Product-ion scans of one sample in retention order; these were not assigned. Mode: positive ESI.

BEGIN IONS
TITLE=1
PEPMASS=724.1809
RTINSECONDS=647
87.0453 38
117.0908 22
175.1357 20
200.1201 14
215.1453 12
244.1696 16
257.1638 16
258.1614 17
337.1039 27
447.2989 12
544.3596 15
663.1911 12
685.4404 100
686.4387 37
722.1650 16
END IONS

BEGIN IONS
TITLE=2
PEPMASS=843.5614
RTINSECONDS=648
87.0438 13
117.0940 12
158.9596 12
285.1764 9
363.1062 10
365.1342 13
497.0316 9
754.2847 10
803.2345 19
821.0435 11
821.5806 11
821.8690 10
822.2319 20
822.8951 13
839.5325 10
840.7755 9
840.8887 24
840.9664 18
841.0869 13
841.2434 51
841.5724 45
843.5564 100
END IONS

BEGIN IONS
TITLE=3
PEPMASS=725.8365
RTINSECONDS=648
81.0295 5
87.0442 13
117.0896 9
175.1341 5
203.1305 3
215.1448 6
229.1398 3
247.8292 3
553.3719 3
685.4374 34
686.4371 14
687.4489 4
700.0025 3
718.5071 4
718.8376 5
722.5120 4
723.1755 13
723.4965 19
723.8375 22
723.9905 3
724.1732 11
725.8311 100
END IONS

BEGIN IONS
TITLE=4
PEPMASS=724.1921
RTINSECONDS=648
81.0306 9
87.0429 50
99.0819 13
117.0921 11
175.1312 25
186.1227 16
200.1204 10
293.7206 9
337.1041 10
632.9512 9
685.4386 100
686.4421 27
719.1913 9
720.7959 12
721.4626 9
721.5197 17
722.5104 13
END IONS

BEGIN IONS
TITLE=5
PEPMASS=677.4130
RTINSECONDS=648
101.0709 3
215.1316 3
337.1033 64
338.1076 8
339.0957 2
365.1368 100
366.1411 20
367.1367 2
433.9444 3
495.2687 4
551.3327 3
631.3966 5
670.9893 2
674.8182 3
675.4471 4
677.4153 31
END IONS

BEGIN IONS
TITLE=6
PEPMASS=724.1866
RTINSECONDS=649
87.0442 52
117.0897 18
175.1382 27
233.1751 18
261.1704 12
273.1936 12
337.1038 21
505.3329 12
545.3577 13
612.4137 11
663.4568 15
685.4364 100
686.4341 31
704.9664 10
718.6218 12
721.4950 23
722.6208 16
724.1851 31
END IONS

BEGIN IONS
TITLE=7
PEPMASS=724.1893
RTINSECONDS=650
81.0314 14
87.0433 27
99.0803 10
117.0922 19
158.9656 13
175.1347 11
203.1248 15
229.1458 17
233.1762 10
247.8259 10
255.1604 13
258.1640 13
267.1811 15
302.2051 11
337.1028 13
371.2381 12
574.3770 12
621.4221 14
685.4374 100
686.4348 31
718.5178 10
721.4943 17
END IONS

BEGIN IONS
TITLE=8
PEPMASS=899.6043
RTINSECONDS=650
226.9491 32
285.1172 30
285.8142 35
322.2036 30
379.2406 27
430.0402 31
559.5173 100
560.5086 33
699.9913 33
724.8474 27
740.8315 27
851.7638 31
853.5836 27
857.0079 27
861.2925 27
871.4412 35
895.2857 45
895.4741 35
896.6360 35
897.6381 56
897.7512 28
897.9818 65
END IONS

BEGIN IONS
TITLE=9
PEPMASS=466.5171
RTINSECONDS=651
81.0301 79
89.0586 47
90.9758 53
133.0830 53
135.1117 61
145.0819 79
164.0798 53
172.9363 68
189.0551 58
198.0835 61
207.0088 66
229.9953 58
232.9773 50
240.2605 50
252.0864 79
298.9618 50
386.8631 100
397.2250 63
399.2560 55
407.2951 58
419.0080 53
421.0392 50
END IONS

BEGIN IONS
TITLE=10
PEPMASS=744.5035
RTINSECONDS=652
87.0432 12
157.1120 12
203.1275 11
233.1586 9
337.1035 11
365.1506 9
432.2454 9
597.8793 8
608.5111 8
664.2097 8
681.4968 8
704.8337 12
707.9732 9
724.8156 10
725.4995 23
725.8303 15
726.5080 9
741.9967 9
742.3243 10
742.5001 16
742.8729 12
744.5009 100
END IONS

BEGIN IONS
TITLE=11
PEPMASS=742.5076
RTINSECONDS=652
87.0444 75
157.1202 20
186.1325 19
242.9305 19
258.1787 22
305.8645 18
337.0987 29
373.2193 20
500.1649 26
535.3231 19
624.6582 19
685.4344 23
725.8478 18
738.6462 19
738.7470 29
739.5997 36
739.8037 42
740.1690 24
740.5128 40
740.6133 25
740.8472 22
742.5045 100
END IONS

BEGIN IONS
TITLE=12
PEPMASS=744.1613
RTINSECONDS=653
81.0294 19
163.0045 16
206.1258 19
226.9517 28
236.1763 17
325.3141 17
366.1268 15
372.2591 16
472.2881 16
525.8495 28
554.3790 16
612.4009 17
677.7920 25
684.4846 17
707.0818 16
724.2483 15
725.4996 15
725.8264 52
739.5692 17
741.4973 22
742.5095 60
744.1685 100
END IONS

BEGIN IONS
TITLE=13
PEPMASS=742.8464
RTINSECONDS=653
80.0513 24
81.0368 22
87.0414 33
200.1224 32
229.1438 25
235.1593 27
247.1672 28
273.1827 24
305.8766 27
318.2083 43
325.2157 23
337.1010 57
626.4011 26
628.4348 23
661.4399 24
725.5108 37
738.7742 26
739.2602 24
739.4941 32
739.5829 22
739.8492 32
742.8455 100
END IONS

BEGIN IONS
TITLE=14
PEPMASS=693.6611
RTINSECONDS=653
87.0450 8
90.9781 10
101.0706 100
159.9708 8
170.9689 8
206.1434 8
258.9232 12
309.3325 9
367.1455 10
515.3510 8
622.9546 14
625.4180 9
644.4418 9
650.9568 10
672.1466 8
680.6741 8
690.4474 8
690.4830 8
690.8047 15
690.9589 8
691.4443 47
692.1293 8
END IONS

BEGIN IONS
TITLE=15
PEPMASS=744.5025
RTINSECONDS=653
87.0440 14
229.1439 6
233.1759 8
258.1626 5
337.1025 10
365.1471 5
438.8023 5
472.9156 7
494.3110 5
681.8629 4
694.1010 4
702.4274 4
725.4973 11
725.8327 9
726.1697 6
740.8623 5
741.1752 6
741.4872 14
741.9704 5
742.5096 22
742.8417 23
744.4985 100
END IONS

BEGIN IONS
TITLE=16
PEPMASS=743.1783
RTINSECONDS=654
87.0436 89
99.0789 30
228.9184 22
229.1424 31
233.1772 23
258.1548 28
337.0974 39
364.9504 23
374.2450 23
394.2444 25
700.9864 25
725.1418 30
725.4893 39
739.4999 30
739.7961 25
740.4970 22
740.6065 34
740.8228 32
740.8605 35
741.1917 23
741.5198 69
743.1859 100
END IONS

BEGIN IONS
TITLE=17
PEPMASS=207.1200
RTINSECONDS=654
83.0487 6
124.0872 12
148.0842 44
150.0643 15
165.0777 10
165.1130 97
165.9649 8
166.0998 20
166.1181 16
167.0904 6
175.9090 4
207.1231 100
END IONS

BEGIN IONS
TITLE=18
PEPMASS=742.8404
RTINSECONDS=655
81.0710 26
87.0451 100
90.9749 29
101.0723 32
175.1416 35
258.1792 36
316.2053 30
322.9915 28
337.2545 26
445.2787 33
472.7893 32
604.4028 42
672.9508 31
690.6373 27
725.4913 43
730.0878 30
738.9387 26
739.2577 41
739.4880 35
740.8492 51
740.9563 27
741.2056 35
END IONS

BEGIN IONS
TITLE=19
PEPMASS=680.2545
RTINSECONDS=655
226.9531 2
337.1051 42
338.1082 6
365.1349 100
366.1386 29
367.1410 5
632.4081 2
677.3992 14
678.4006 6
END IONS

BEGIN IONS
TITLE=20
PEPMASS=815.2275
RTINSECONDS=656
87.0440 82
99.0795 50
117.0893 55
157.1208 77
175.1288 39
235.1587 46
389.2484 67
409.2628 46
438.2892 40
496.3275 100
525.3503 46
546.3713 43
554.3723 56
563.3723 43
621.4169 47
699.4800 42
783.5536 39
796.5679 39
812.0877 54
812.5541 80
813.0582 74
813.6613 52
END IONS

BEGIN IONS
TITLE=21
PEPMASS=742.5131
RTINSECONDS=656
87.0436 100
88.0488 31
90.9785 28
175.1326 28
200.1227 40
203.1253 32
226.9484 43
229.1441 50
337.1079 31
655.4315 21
725.5025 26
729.1546 26
739.0013 45
739.4805 22
739.6152 36
740.1421 22
740.5043 23
740.5762 23
740.8622 26
END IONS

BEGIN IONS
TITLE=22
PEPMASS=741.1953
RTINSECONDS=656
81.0267 38
87.0433 100
175.1293 39
197.1106 26
258.1651 30
337.1024 51
371.2316 38
417.2411 24
427.2542 29
429.2825 40
626.4043 25
704.9728 29
724.6818 25
737.5037 45
738.4923 27
738.7464 30
738.9398 27
739.0245 24
739.0823 24
739.2220 30
739.4973 65
741.2011 35
END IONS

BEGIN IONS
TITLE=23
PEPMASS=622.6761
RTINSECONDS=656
119.0009 8
120.9862 15
199.0597 8
215.1520 14
226.9576 21
236.2337 7
254.9211 9
264.1685 14
293.2045 12
306.2059 8
362.9411 8
409.2271 8
487.3247 9
534.0294 8
573.3732 14
574.3793 14
577.3509 8
589.2851 8
619.3625 100
620.3590 35
620.5364 16
622.6762 57
END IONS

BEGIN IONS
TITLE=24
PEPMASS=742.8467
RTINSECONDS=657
87.0440 97
200.1206 45
226.9490 20
258.1649 27
296.1956 42
317.2094 27
337.1036 33
475.2862 22
533.3284 20
669.1804 20
679.0154 22
686.4554 18
698.1968 19
707.4427 22
736.5488 19
739.0219 26
739.1747 20
739.2762 25
739.5806 39
740.6817 20
740.8585 28
742.8402 100
END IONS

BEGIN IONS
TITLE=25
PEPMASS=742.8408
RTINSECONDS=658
87.0426 100
145.0864 23
200.1220 35
226.9474 24
243.2139 27
259.1735 25
261.1794 21
337.0971 20
394.2429 20
457.2707 22
507.0069 20
626.4077 23
704.8133 21
713.4819 28
729.1650 36
738.7581 23
739.0031 30
739.4807 30
739.5539 30
740.8707 37
741.1867 28
742.8322 63
END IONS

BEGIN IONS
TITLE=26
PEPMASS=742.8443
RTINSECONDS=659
81.0324 13
87.0431 39
145.0887 14
200.1180 12
203.1290 25
215.1427 17
229.1377 14
261.1751 28
287.1872 11
337.1097 12
394.2540 13
423.2624 11
475.2922 13
485.3002 14
588.8775 11
662.6870 14
675.4486 11
690.4636 13
729.1494 17
739.4907 14
740.8428 16
742.8456 100
END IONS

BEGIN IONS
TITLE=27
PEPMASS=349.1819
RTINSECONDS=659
90.9757 7
148.0010 4
151.0959 7
203.0757 9
213.0612 3
225.9993 3
281.1345 4
309.0095 5
329.1141 4
333.2935 9
347.1207 4
347.1626 5
349.1834 100
END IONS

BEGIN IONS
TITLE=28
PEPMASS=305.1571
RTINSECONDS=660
90.9770 5
192.9230 2
201.0646 2
205.9933 3
212.2373 2
237.0378 3
238.9540 2
295.1241 2
303.1040 2
303.1779 2
305.1576 100
END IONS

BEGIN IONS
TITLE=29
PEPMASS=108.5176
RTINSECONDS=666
81.9955 13
86.0068 23
87.0048 62
88.9533 12
95.0117 11
96.0096 100
97.0003 12
98.0116 49
99.9429 9
100.0227 8
104.0158 10
106.0168 12
107.0137 11
END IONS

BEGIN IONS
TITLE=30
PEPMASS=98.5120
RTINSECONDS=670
80.9730 5
82.9976 3
86.0075 3
87.0041 100
87.1108 2
88.0041 5
88.0224 4
88.1073 4
89.0240 4
90.9477 3
96.0093 95
97.0118 10
END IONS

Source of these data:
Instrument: maXis
Study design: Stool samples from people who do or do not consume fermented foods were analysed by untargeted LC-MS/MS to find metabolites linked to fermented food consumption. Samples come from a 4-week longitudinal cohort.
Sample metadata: run type: blank
Dataset: Danone fermentation study
